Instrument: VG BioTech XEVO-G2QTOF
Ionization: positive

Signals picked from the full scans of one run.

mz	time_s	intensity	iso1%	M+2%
158.005	117	3.0e2	-	-
184.990	117	1.7e2	-	-
153.130	117	1.5e2	-	-
605.229	117	2.4e2	-	-
166.087	117	1.5e2	-	-
154.986	117	1.3e2	-	-
189.962	117	1.3e2	-	-
476.124	117	2.7e2	-	-
116.051	117	2.4e2	-	-
242.986	118	3.2e2	-	-
232.982	118	2.5e2	-	-
606.243	118	1.8e2	-	-
291.954	119	3.1e2	-	-
307.084	119	2.3e2	-	-
184.982	119	2.2e2	-	-
335.944	119	1.5e2	-	-
180.087	120	3.5e2	-	-
163.038	120	1.6e2	-	-
325.144	120	1.9e2	-	-
156.969	120	2.4e2	-	-
154.992	120	1.6e2	-	-
221.091	121	3.8e2	-	-
156.962	121	1.7e2	-	-
166.082	121	1.3e2	-	-
199.988	121	2.0e2	-	-
291.954	121	2.0e2	-	-
147.932	121	1.8e2	-	-
308.192	121	1.4e2	-	-
175.086	122	3.4e2	-	-
135.068	122	1.9e2	-	-
163.086	122	3.3e2	-	-
125.064	122	1.5e2	-	-
204.084	122	1.4e2	-	-
222.093	122	1.3e2	-	-
143.955	122	1.3e2	-	-
202.178	122	1.2e2	-	-
180.084	122	1.2e2	-	-
89.507	122	1.8e2	-	-
127.039	122	1.2e2	-	-
113.961	122	3.9e2	-	-
166.086	123	1.8e2	-	-
306.105	123	1.6e2	-	-
168.098	123	2.8e2	-	-
130.007	123	1.5e2	-	-
163.037	123	2.8e2	-	-
476.129	123	2.4e2	-	-
303.084	123	2.2e2	-	-
111.017	123	2.2e2	-	-
166.081	123	1.8e2	-	-
145.050	123	1.7e2	-	-
184.985	123	1.7e2	-	-
96.958	123	1.2e2	-	-
168.102	124	3.4e2	-	-
98.986	124	1.6e2	-	-
209.092	124	2.6e2	-	-
306.095	124	1.7e2	-	-
182.983	124	3.3e2	-	-
242.983	124	2.9e2	-	-
154.989	124	2.0e2	-	-
135.062	124	1.8e2	-	-
169.981	124	2.3e2	-	-
240.162	124	2.2e2	-	-
172.579	124	1.6e2	-	-
120.082	124	1.6e2	-	-
153.129	124	1.2e2	-	-
159.966	125	1.8e2	-	-
148.059	125	1.7e2	-	-
538.130	125	2.1e2	-	-
308.199	125	1.4e2	-	-
114.972	125	1.4e2	-	-
182.986	126	3.2e2	-	-
147.931	126	1.4e2	-	-
163.042	126	3.9e2	-	-
239.176	126	2.5e2	-	-
96.960	126	2.0e2	-	-
291.951	126	2.0e2	-	-
603.213	126	1.5e2	-	-
149.930	126	1.4e2	-	-
169.977	127	3.6e2	-	-
538.138	127	2.1e2	30	-
382.180	127	1.6e2	-	-
281.119	127	1.4e2	-	-
164.039	127	2.0e2	-	-
88.113	127	1.4e2	-	-
181.064	128	3.0e2	-	-
308.091	128	2.1e2	-	-
225.088	128	1.5e2	-	-
127.069	129	4.0e2	-	-
467.050	129	3.6e2	-	-
98.984	129	2.3e2	-	-
150.072	129	2.0e2	-	-
353.088	129	1.6e2	-	-
112.017	129	1.6e2	-	-
335.938	129	1.3e2	-	-
341.130	129	1.2e2	-	-
225.081	129	1.2e2	-	-
171.996	130	2.6e2	-	-
253.156	130	2.2e2	-	-
201.957	130	1.6e2	-	-
182.083	130	1.2e2	-	-
